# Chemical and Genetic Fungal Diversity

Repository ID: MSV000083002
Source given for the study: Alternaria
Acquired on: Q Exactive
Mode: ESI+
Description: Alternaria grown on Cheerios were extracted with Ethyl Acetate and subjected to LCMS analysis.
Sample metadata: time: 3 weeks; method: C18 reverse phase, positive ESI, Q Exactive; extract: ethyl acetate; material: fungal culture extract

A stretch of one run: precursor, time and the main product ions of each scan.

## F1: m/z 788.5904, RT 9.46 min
mz	Height %
60.0809	2
67.0542	3
81.0697	3
83.0852	1
86.0962	10
87.0994	1
93.0698	1
95.0853	3
104.1067	1
109.1009	3
121.1010	1
123.1165	1
124.9995	5
184.0729	100
185.0764	15
186.0773	5
261.2206	2
313.2728	4
335.2570	3
491.3716	4
512.2201	1
599.5018	1

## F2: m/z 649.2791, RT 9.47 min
mz	Height %
163.0385	3
607.2592	1
608.2524	100
609.2545	20
626.2627	2
649.2784	18

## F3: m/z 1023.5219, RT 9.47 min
mz	Height %
306.2788	3
334.1089	3
416.1378	8
419.1974	3
444.1342	7
469.1901	4
499.1486	6
504.1909	11
514.1766	3
515.1821	10
528.1896	6
531.1767	6
532.1838	3
606.2575	3
608.2526	100
609.2540	26
610.2601	4
649.2780	27
650.2823	9
655.2799	3
657.2959	15
658.3028	3
675.3066	12
728.3453	66
729.3478	13
746.3564	100
747.3591	21
769.3718	5

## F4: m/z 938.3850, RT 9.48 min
mz	Height %
262.1797	1
278.1740	2
661.2178	49
662.2195	9
679.2278	100
680.2310	19
702.2440	8
703.2467	2
938.3816	17

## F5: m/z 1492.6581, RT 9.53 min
mz	Height %
606.2543	3
607.2587	3
608.2516	100
609.2535	14
626.2612	2
649.2774	24
650.2805	4
938.3492	3
939.3537	5
940.3434	62
941.3457	11
1492.6642	50

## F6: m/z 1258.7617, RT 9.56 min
mz	Height %
606.2542	2
607.2586	2
608.2523	100
609.2542	34
610.2567	6
626.2617	3
627.2596	1
649.2781	27
650.2809	10
651.2847	2

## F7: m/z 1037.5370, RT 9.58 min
mz	Height %
334.1091	3
416.1379	9
417.0726	4
433.2148	4
444.1330	8
459.1182	3
472.1253	3
483.2091	4
513.1634	8
518.2062	15
528.1901	3
529.1972	11
542.2061	5
545.1932	8
546.1980	4
608.2525	56
609.2546	10
649.2780	15
650.2796	6
669.2965	3
671.3117	16
672.3155	3
689.3213	14
742.3610	71
743.3637	12
760.3704	100
761.3740	19
783.3878	4

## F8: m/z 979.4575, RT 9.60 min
mz	Height %
306.2785	8
307.2827	1
575.5010	2
606.2540	1
607.2607	2
608.2528	100
609.2548	27
610.2570	3
626.2626	3
649.2785	28
650.2816	9
651.2832	1
701.2808	2
702.2875	2

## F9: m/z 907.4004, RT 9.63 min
mz	Height %
67.0542	1
81.0697	2
95.0853	2
109.1010	1
263.2366	1
280.1301	8
282.1457	45
283.1493	5
285.2416	9
286.2452	1
298.1405	20
299.1480	22
300.1517	2
323.1720	3
337.2726	6
338.2762	1
340.1748	2
372.0859	4
547.4716	4
548.4739	2
583.1834	2
608.2526	7
609.2542	2
613.2310	21
614.2335	4
631.2410	3
649.2777	1
907.4007	100

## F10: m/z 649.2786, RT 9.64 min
mz	Height %
607.2590	1
608.2525	100
609.2545	21
626.2625	2
649.2783	19

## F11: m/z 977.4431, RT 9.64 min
mz	Height %
606.2560	4
607.2604	2
608.2524	100
609.2545	20
626.2631	2
649.2784	29
650.2814	6
700.2772	4
701.2809	1
741.3040	1

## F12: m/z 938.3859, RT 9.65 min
mz	Height %
251.0913	1
278.1743	2
405.1358	1
495.2910	1
657.3425	2
661.2178	48
662.2202	9
679.2280	100
680.2313	19
683.3584	2
702.2443	8
703.2484	2
938.3742	21

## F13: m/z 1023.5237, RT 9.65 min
mz	Height %
403.0583	3
416.1367	7
419.1992	4
444.1336	8
469.1910	4
499.1487	8
504.1902	12
513.1612	3
514.1722	4
515.1824	10
528.1914	5
531.1776	7
532.1849	3
608.2526	100
609.2546	34
610.2573	7
649.2781	27
650.2811	12
655.2782	3
657.2961	16
658.2981	3
675.3065	14
698.3192	4
728.3454	68
729.3480	12
746.3563	98
747.3589	20
769.3744	4

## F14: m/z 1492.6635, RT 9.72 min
mz	Height %
606.2542	4
607.2590	3
608.2516	100
609.2535	14
626.2610	1
649.2773	23
650.2802	4
938.3493	2
939.3531	4
940.3434	57
941.3457	11
1492.6644	41

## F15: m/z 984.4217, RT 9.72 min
mz	Height %
283.0962	9
309.1112	6
309.1479	6
310.1196	8
324.1347	7
337.1421	7
337.2727	6
338.1500	10
339.1579	57
340.1611	6
582.2556	9
585.2426	5
601.2720	7
608.2538	6
614.2444	10
618.2857	7
619.2835	51
620.2855	9
651.2247	7
652.2327	6
660.2416	7
677.2490	6
678.2514	28
679.2571	7
723.2495	11
724.2568	17
939.4254	5
984.4210	100

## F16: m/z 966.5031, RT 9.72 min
mz	Height %
313.2729	1
567.2990	2
579.2988	100
580.3019	18
597.3103	3
608.2523	5
609.2538	3
620.3255	3
649.2797	1
684.3610	2
685.3640	3

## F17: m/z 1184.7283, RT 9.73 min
mz	Height %
606.2531	2
607.2587	2
608.2523	100
609.2540	27
610.2564	3
626.2613	3
627.3337	1
649.2781	29
650.2811	9
889.5469	1

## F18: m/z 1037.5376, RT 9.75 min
mz	Height %
334.1092	5
416.1379	14
417.0727	5
433.2136	5
444.1330	11
445.0966	4
459.1178	5
472.1244	4
483.2089	5
513.1636	12
518.2057	20
528.1896	5
529.1973	17
542.2059	7
545.1932	9
546.1992	5
608.2524	71
609.2542	14
649.2773	17
650.2787	7
671.3120	21
672.3148	4
689.3214	17
712.3379	4
742.3607	75
743.3641	15
760.3704	100
761.3741	21

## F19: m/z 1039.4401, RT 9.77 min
mz	Height %
416.1379	11
444.1330	11
513.1631	9
514.1657	10
518.2064	14
519.2098	15
529.1962	15
530.2003	13
546.1965	10
608.2522	47
609.2545	58
610.2580	14
617.2677	13
649.2789	11
650.2799	18
671.3103	11
672.3149	20
690.3240	15
742.3608	26
743.3639	72
744.3672	20
760.3702	33
761.3742	100
762.3813	28
793.3504	17
821.3457	41
822.3488	10
1039.4412	33

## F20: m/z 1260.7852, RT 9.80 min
mz	Height %
606.2542	2
607.2589	2
608.2524	100
609.2544	18
626.2622	3
649.2781	30
650.2810	6

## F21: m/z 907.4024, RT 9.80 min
mz	Height %
81.0696	1
146.0205	1
278.1744	2
279.1763	1
280.1301	8
281.1342	1
282.1457	39
283.1492	4
298.1404	18
299.1479	18
300.1523	2
323.1719	3
339.1681	1
340.1731	1
372.0858	3
389.0877	1
390.0949	1
413.1126	1
583.1843	2
595.2203	1
608.2524	6
609.2557	1
613.2308	18
614.2328	4
631.2416	3
632.2485	1
649.2773	1
907.4003	100

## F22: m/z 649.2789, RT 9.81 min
mz	Height %
607.2596	2
608.2525	100
609.2545	22
626.2625	2
649.2783	20

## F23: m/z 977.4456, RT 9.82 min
mz	Height %
606.2559	5
607.2603	2
608.2524	100
609.2545	19
626.2628	2
647.2826	1
649.2784	27
650.2812	6
700.2775	7
701.2809	1
741.3049	2

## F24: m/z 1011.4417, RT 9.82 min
mz	Height %
193.0854	7
392.1603	8
393.1679	18
514.1697	9
532.1804	23
533.1869	17
550.1910	6
582.2575	6
601.2730	14
603.2900	19
604.2944	6
608.2523	25
609.2543	32
610.2585	8
617.2678	36
618.2810	16
619.2834	98
620.2856	20
622.2676	7
623.2714	12
649.2792	7
650.2816	9
738.2957	6
775.3378	14
792.3541	8
793.3506	88
794.3531	22
1011.4442	100

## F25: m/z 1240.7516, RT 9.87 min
mz	Height %
606.2541	2
607.2596	2
608.2523	100
609.2541	17
626.2620	3
649.2781	29
650.2809	6

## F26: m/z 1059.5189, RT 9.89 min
mz	Height %
236.0887	11
255.1709	2
282.1455	11
284.1617	2
299.1482	11
378.2026	2
380.2187	8
406.2341	2
434.2664	2
450.2599	33
451.2632	5
522.1824	4
523.1848	12
524.1904	2
525.2015	2
566.1646	3
608.2521	44
609.2564	6
613.2291	4
631.2468	2
648.2440	53
649.2662	13
693.2951	2
765.3497	9
782.3533	9
783.3548	4
800.3647	10
1059.5212	100

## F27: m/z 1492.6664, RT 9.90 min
mz	Height %
557.2067	1
606.2465	1
607.2555	1
608.2515	100
609.2533	32
610.2560	2
626.2603	1
649.2772	22
650.2801	7
939.3566	1
940.3433	51
941.3458	28
942.3470	2
1492.6643	25

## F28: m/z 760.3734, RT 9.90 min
mz	Height %
60.0808	2
86.0962	9
124.9995	4
184.0730	100
185.0765	4
214.1068	3
334.1088	4
410.1402	2
416.1382	4
417.0729	2
433.2136	3
444.1339	3
483.2097	2
503.2195	2
513.1614	2
518.2057	3
529.1979	12
530.2018	2
545.1938	5
570.2255	3
671.3123	11
672.3141	3
689.3212	9
690.3253	3
712.3382	3
742.3608	6
743.3652	2
760.3710	29

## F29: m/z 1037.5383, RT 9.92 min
mz	Height %
416.1382	10
417.0727	5
433.2136	4
444.1332	10
445.0963	4
459.1190	4
472.1259	4
483.2093	4
513.1638	9
518.2061	17
528.1889	4
529.1976	13
542.2060	6
545.1931	8
546.1989	4
608.2527	61
609.2549	12
649.2780	15
650.2793	7
671.3120	17
689.3220	15
690.3259	3
712.3393	4
742.3613	73
743.3643	16
760.3708	100
761.3741	23
783.3878	4

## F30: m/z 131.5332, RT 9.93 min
mz	Height %
86.0962	26
87.0042	4
88.0041	28
89.0014	5
97.0092	23
98.0072	4
110.0197	7
111.0200	100
112.0175	28
115.9634	9

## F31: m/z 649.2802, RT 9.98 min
mz	Height %
81.0685	1
95.0840	1
121.0993	1
139.0388	1
179.1426	1
337.2729	1
607.2596	2
608.2528	100
609.2548	18
626.2628	2
649.2787	24

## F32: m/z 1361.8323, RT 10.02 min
mz	Height %
334.1089	1
344.2937	3
367.1064	2
392.1387	3
413.1511	3
579.2991	5
584.3392	2
606.2555	3
607.2607	2
608.2528	100
609.2548	16
626.2632	3
649.2786	29
650.2817	5
654.3690	3
693.3890	2
874.5837	5
904.5996	1
921.6194	1
922.6062	29
923.6086	8
1084.6586	2

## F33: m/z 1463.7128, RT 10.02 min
mz	Height %
579.2983	100
580.3013	31
581.3049	2
597.3094	2
608.2515	65
609.2534	21
610.2566	1
620.3242	2
649.2775	16
650.2806	5
911.3912	12
912.3939	7
929.4022	21
930.4047	11
1463.7107	29

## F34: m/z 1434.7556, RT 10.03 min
mz	Height %
579.2985	100
580.3016	12
597.3092	3
620.3245	3
1434.7562	12

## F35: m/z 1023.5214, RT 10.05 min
mz	Height %
334.1094	3
416.1360	12
419.1978	3
444.1330	8
499.1513	9
504.1916	17
515.1813	15
528.1887	6
529.1980	3
531.1789	6
532.1836	3
579.2951	3
594.2391	5
608.2527	100
609.2542	24
610.2633	3
617.2805	7
649.2792	25
650.2794	8
655.2849	6
657.2962	22
675.3068	14
728.3453	57
729.3489	13
746.3569	75
747.3560	14
805.3688	9
806.3674	7

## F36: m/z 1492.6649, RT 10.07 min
mz	Height %
606.2546	4
607.2593	3
608.2518	100
609.2538	15
626.2614	2
649.2776	24
650.2805	4
938.3501	3
939.3542	5
940.3437	64
941.3459	13
1492.6650	71

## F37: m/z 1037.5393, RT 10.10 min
mz	Height %
334.1086	5
416.1384	13
417.0723	6
433.2144	5
444.1331	12
445.0977	5
459.1184	6
472.1257	5
483.2080	7
513.1637	13
518.2060	21
528.1900	5
529.1978	18
542.2058	7
545.1937	12
608.2525	80
609.2543	12
649.2781	20
650.2797	7
669.2972	5
671.3118	24
689.3215	19
712.3370	5
742.3610	71
743.3646	13
760.3704	100
761.3740	17
783.3875	4

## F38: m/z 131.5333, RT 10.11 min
mz	Height %
51.9627	2
72.9248	3
86.0961	5
87.0039	5
88.0041	45
89.0017	13
91.0291	2
97.0093	31
98.0073	6
110.0196	6
111.0200	100
112.0175	28
115.9640	13
116.9710	2
120.0254	11

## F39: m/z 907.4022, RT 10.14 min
mz	Height %
278.1750	1
280.1300	8
282.1458	42
283.1490	5
298.1405	19
299.1479	22
300.1521	2
321.1560	1
323.1727	4
339.1684	1
340.1732	2
372.0862	3
389.0881	1
413.1109	1
583.1813	2
595.2159	1
608.2531	6
609.2583	1
613.2313	22
614.2337	4
631.2405	3
632.2480	1
649.2808	1
907.4006	100

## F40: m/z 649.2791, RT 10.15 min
mz	Height %
493.1391	1
607.2598	2
608.2527	100
609.2547	20
626.2633	2
649.2786	22

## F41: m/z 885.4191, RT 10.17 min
mz	Height %
607.2600	2
608.2524	100
609.2545	22
626.2620	2
649.2782	12
650.2810	3

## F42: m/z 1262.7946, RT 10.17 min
mz	Height %
606.2543	2
607.2602	2
608.2527	100
609.2550	18
626.2625	3
649.2789	30
650.2813	6

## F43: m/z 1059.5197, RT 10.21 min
mz	Height %
236.0887	26
255.1725	5
282.1458	25
298.1416	4
299.1486	20
374.1036	5
378.2026	4
380.2188	15
450.2603	65
451.2636	12
522.1823	9
523.1847	25
524.1920	4
525.1994	7
566.1695	4
608.2527	81
609.2579	15
613.2306	8
648.2442	99
649.2637	27
693.2953	4
711.3024	4
765.3484	19
766.3607	5
782.3531	17
783.3578	7
800.3668	17
1059.5217	100

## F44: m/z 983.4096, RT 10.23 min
mz	Height %
309.1120	7
309.1472	42
310.1188	8
310.1520	5
311.1259	4
322.1190	2
323.1276	3
336.1349	8
337.1425	19
338.1494	10
355.1526	2
383.1480	5
481.1454	1
549.2076	1
601.2707	7
602.2794	1
608.2534	1
617.2704	4
618.2865	6
619.2836	54
620.2863	10
649.2188	3
650.2216	3
651.2302	4
676.2398	1
677.2397	1
937.4064	5
983.4131	100

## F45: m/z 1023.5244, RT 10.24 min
mz	Height %
403.0559	2
416.1379	5
431.0879	2
444.1357	7
504.1902	13
513.1700	2
514.1729	3
515.1833	7
528.1914	5
529.1982	2
531.1786	5
532.1862	3
594.2375	3
608.2531	64
609.2540	22
626.2571	2
649.2794	21
650.2819	8
657.2974	12
658.2964	3
675.3054	14
728.3454	62
729.3499	16
746.3568	100
747.3593	22
760.3697	7
761.3685	3
769.3672	4

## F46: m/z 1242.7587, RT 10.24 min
mz	Height %
606.2540	2
607.2589	2
608.2526	100
609.2543	21
610.2565	2
626.2619	3
649.2783	31
650.2812	7

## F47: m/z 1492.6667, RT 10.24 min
mz	Height %
606.2485	1
607.2572	1
608.2516	100
609.2535	33
610.2560	2
626.2604	1
649.2773	24
650.2802	8
939.3567	1
940.3435	48
941.3459	26
942.3472	2
1492.6648	26

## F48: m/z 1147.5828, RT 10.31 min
mz	Height %
214.1066	3
334.1086	4
410.1407	3
416.1395	3
428.1491	2
433.2136	4
444.1343	3
483.2072	3
503.2170	2
518.2044	3
529.1982	24
530.2009	4
545.1932	9
546.1971	2
570.2250	6
669.2980	2
671.3123	28
672.3157	7
689.3220	22
690.3230	4
699.3454	3
712.3372	7
713.3401	2
717.3491	2
742.3596	6
743.3649	2
760.3707	100
761.3745	27

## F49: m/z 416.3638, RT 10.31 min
mz	Height %
58.0653	4
122.0722	2
123.0805	2
134.0962	6
138.0673	2
143.0811	2
150.0673	29
151.0751	100
152.0825	11
156.1016	3
161.1323	1
163.0751	2
164.0828	5
168.1017	2
177.0907	4
191.1064	28
192.1100	2
200.0914	8
205.1219	2
326.2088	1
370.1147	5
375.1195	3
380.2581	1
393.1309	7
394.1335	1
398.2679	6
399.2718	2
416.3638	53

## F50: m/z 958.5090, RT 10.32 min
mz	Height %
67.0543	1
81.0694	2
83.0853	1
93.0696	1
95.0853	2
107.0859	1
123.1168	1
278.1746	8
322.1635	1
337.2721	3
606.2582	1
607.2615	1
608.2525	100
609.2563	13
626.2598	2
649.2798	25
650.2811	4
885.4155	5

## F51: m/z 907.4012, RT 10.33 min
mz	Height %
81.0696	1
95.0855	1
280.1301	8
281.1349	1
282.1458	42
283.1494	5
298.1404	18
299.1479	19
300.1526	2
321.1568	1
323.1722	4
339.1667	1
340.1748	1
372.0858	3
374.1008	1
389.0885	1
413.1117	1
583.1830	2
595.2228	1
608.2526	7
609.2543	2
613.2311	19
614.2344	4
631.2408	2
632.2449	1
649.2792	1
907.4008	100
